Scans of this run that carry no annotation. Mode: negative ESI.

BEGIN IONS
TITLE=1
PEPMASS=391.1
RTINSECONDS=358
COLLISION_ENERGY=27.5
299.2 100
317.2 42
END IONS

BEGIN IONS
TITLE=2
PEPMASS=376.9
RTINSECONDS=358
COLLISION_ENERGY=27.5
259.3 100
303.2 79
285.3 25
END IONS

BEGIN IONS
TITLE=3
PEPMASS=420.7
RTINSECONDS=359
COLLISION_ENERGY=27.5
345.3 100
403.3 85
387.3 41
327.2 26
344.6 23
329.4 21
377.3 19
401.5 18
378.5 14
328.4 14
389.3 13
388.3 12
343.5 12
180.8 9
393.6 9
374.9 8
392.4 8
402.2 8
285.3 7
363.5 7
346.3 7
303.3 6
189.0 6
326.1 6
376.3 6
148.9 6
313.4 5
325.4 5
END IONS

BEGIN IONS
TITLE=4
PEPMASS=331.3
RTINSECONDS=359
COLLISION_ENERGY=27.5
313.3 100
314.3 21
331.3 4
END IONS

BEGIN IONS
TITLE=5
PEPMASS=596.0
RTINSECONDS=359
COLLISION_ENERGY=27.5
435.3 100
505.4 85
463.3 76
464.2 19
506.4 16
562.5 8
577.4 6
366.4 6
537.3 6
563.6 5
581.0 5
551.4 5
578.4 4
579.4 4
564.6 4
461.3 4
594.1 3
576.6 3
367.7 3
END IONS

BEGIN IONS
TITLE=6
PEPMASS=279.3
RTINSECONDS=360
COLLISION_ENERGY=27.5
261.1 100
262.3 16
279.4 4
END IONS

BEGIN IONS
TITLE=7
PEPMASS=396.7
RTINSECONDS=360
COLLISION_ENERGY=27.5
369.2 100
279.2 59
351.3 49
352.3 39
366.3 37
367.5 33
377.3 31
379.4 31
353.3 30
378.5 23
363.3 18
340.0 17
365.6 17
380.6 14
335.3 13
337.7 10
354.4 10
126.9 10
381.3 10
357.2 9
305.4 9
260.2 9
324.3 9
185.0 8
397.1 7
341.3 7
342.3 7
277.1 6
END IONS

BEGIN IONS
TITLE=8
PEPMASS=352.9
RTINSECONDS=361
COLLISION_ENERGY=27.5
337.3 100
336.0 53
324.4 26
334.2 14
309.3 13
278.1 12
338.3 10
325.4 9
279.2 8
296.3 8
237.2 7
347.4 7
320.3 6
183.2 6
295.1 6
253.2 4
297.2 4
348.3 4
251.2 4
306.4 4
110.8 4
322.4 4
329.5 4
END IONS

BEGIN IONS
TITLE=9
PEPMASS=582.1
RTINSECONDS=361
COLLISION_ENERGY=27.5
435.3 100
461.3 5
536.6 3
END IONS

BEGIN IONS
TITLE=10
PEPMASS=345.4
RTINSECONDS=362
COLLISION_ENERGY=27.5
313.3 100
314.3 21
331.3 5
END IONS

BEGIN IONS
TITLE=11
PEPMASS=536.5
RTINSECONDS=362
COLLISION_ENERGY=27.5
336.3 100
506.5 94
311.4 58
310.3 45
504.5 38
507.6 32
352.4 22
505.7 20
337.4 20
207.1 17
488.5 14
293.3 13
312.4 10
308.4 8
518.4 7
181.2 5
489.5 5
353.5 5
283.3 4
403.3 4
282.4 3
235.1 3
END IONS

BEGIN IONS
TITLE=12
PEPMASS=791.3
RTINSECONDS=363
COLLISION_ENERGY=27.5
699.7 100
700.7 52
701.7 15
644.6 5
773.7 4
END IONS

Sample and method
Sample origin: Rattus norvegicus
Acquired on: Thermo Q Exactive Orbitrap
Preparation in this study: Brain hemisphere flash frozen in liquid nitrogen; reversed phase ACE Excel 2 C18-PFP column (100 x 2.1 mm, 2 um); Thermo Q Exactive Orbitrap, positive and negative modes.
Study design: Study of cerebral metabolite pools in rat brain after acute cocaine injection and after withdrawal following repeated cocaine, compared with controls.
Material: brain tissue
Method: negative mode, reversed phase C18-PFP
This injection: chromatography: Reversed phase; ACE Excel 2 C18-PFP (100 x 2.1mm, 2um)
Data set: Cocaine administration and withdrawal
Accession: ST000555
